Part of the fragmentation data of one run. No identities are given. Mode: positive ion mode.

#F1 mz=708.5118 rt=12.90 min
No.  Mass  int
1  495.266  2
2  551.329  6
3  607.391  27
4  663.455  100
5  663.496  2
6  663.525  1
7  665.459  1
8  708.511  31

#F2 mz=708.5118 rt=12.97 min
No.  Mass  int
1  495.265  2
2  551.328  5
3  607.391  23
4  663.454  100
5  665.460  1
6  708.512  32

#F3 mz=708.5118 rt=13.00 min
No.  Mass  int
1  495.266  2
2  551.329  4
3  607.391  23
4  663.454  100
5  665.460  1
6  708.512  33

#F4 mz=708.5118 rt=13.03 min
No.  Mass  int
1  495.266  2
2  551.329  5
3  607.391  23
4  663.454  100
5  665.460  1
6  708.512  35

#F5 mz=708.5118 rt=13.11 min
No.  Mass  int
1  495.268  1
2  551.329  4
3  607.392  24
4  663.454  100
5  708.512  38

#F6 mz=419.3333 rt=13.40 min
No.  Mass  int
1  107.049  69
2  121.028  1
3  121.064  3
4  149.023  100
5  149.059  11
6  167.033  5

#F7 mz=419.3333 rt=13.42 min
No.  Mass  int
1  107.049  76
2  121.028  3
3  121.065  5
4  149.023  100
5  149.059  14
6  167.033  2
7  293.174  1

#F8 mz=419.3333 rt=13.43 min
No.  Mass  int
1  107.049  74
2  121.065  2
3  127.149  2
4  149.023  100
5  149.059  16
6  167.033  3
7  336.887  1

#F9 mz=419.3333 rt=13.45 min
No.  Mass  int
1  107.049  97
2  121.064  5
3  149.023  100
4  149.061  11
5  167.035  2
6  167.069  2
7  336.890  2

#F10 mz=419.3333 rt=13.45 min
No.  Mass  int
1  107.049  100
2  121.029  1
3  121.065  4
4  149.023  88
5  149.059  14
6  167.034  4

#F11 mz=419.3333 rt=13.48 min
No.  Mass  int
1  107.049  99
2  121.028  1
3  121.065  4
4  149.023  100
5  149.059  14
6  167.033  2
7  336.891  1

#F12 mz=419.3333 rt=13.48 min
No.  Mass  int
1  107.049  92
2  121.029  2
3  121.064  4
4  149.023  100
5  149.059  16
6  167.034  3
7  293.175  1

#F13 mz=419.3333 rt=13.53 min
No.  Mass  int
1  107.049  100
2  121.029  1
3  121.064  5
4  149.023  59
5  149.060  13
6  167.035  2
7  167.069  1
8  336.891  1

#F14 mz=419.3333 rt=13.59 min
No.  Mass  int
1  107.049  100
2  121.064  3
3  149.023  49
4  149.060  14
5  167.032  1
6  167.072  2

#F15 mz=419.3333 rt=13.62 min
No.  Mass  int
1  107.049  100
2  121.065  4
3  149.023  46
4  149.059  16
5  167.070  1

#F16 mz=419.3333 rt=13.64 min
No.  Mass  int
1  107.049  100
2  121.065  4
3  149.023  41
4  149.059  18
5  419.328  2

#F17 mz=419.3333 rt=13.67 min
No.  Mass  int
1  107.049  100
2  121.029  1
3  121.064  6
4  149.023  51
5  149.060  18
6  336.890  3

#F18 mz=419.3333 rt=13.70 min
No.  Mass  int
1  107.049  100
2  121.064  9
3  149.023  35
4  149.059  17

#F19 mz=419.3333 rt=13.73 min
No.  Mass  int
1  107.049  100
2  121.065  6
3  149.023  46
4  149.060  14

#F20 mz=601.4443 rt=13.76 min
No.  Mass  int
1  486.373  1
2  487.376  67
3  527.347  1
4  545.365  1
5  555.438  1
6  601.443  100

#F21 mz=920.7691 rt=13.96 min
No.  Mass  int
1  311.295  11
2  920.775  100

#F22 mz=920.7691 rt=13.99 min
No.  Mass  int
1  311.295  10
2  920.774  100

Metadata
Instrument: Shimadzu 9030 QTOF mass spectrometer
Preparation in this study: Agar extracted with ethyl acetate, dissolved in MeOH; Shimadzu Nexera UPLC with HSS C18 column, 0.1% formic acid water/acetonitrile gradient, Shimadzu 9030 QTOF, ESI positive, data-dependent MS/MS.
Run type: medium control
Dose: 100 µM
Treatment: catechol
Time: 5 days
Medium: minimal medium agar with 1% glycerol, 0.5% mannitol, 25 mM TES
Title: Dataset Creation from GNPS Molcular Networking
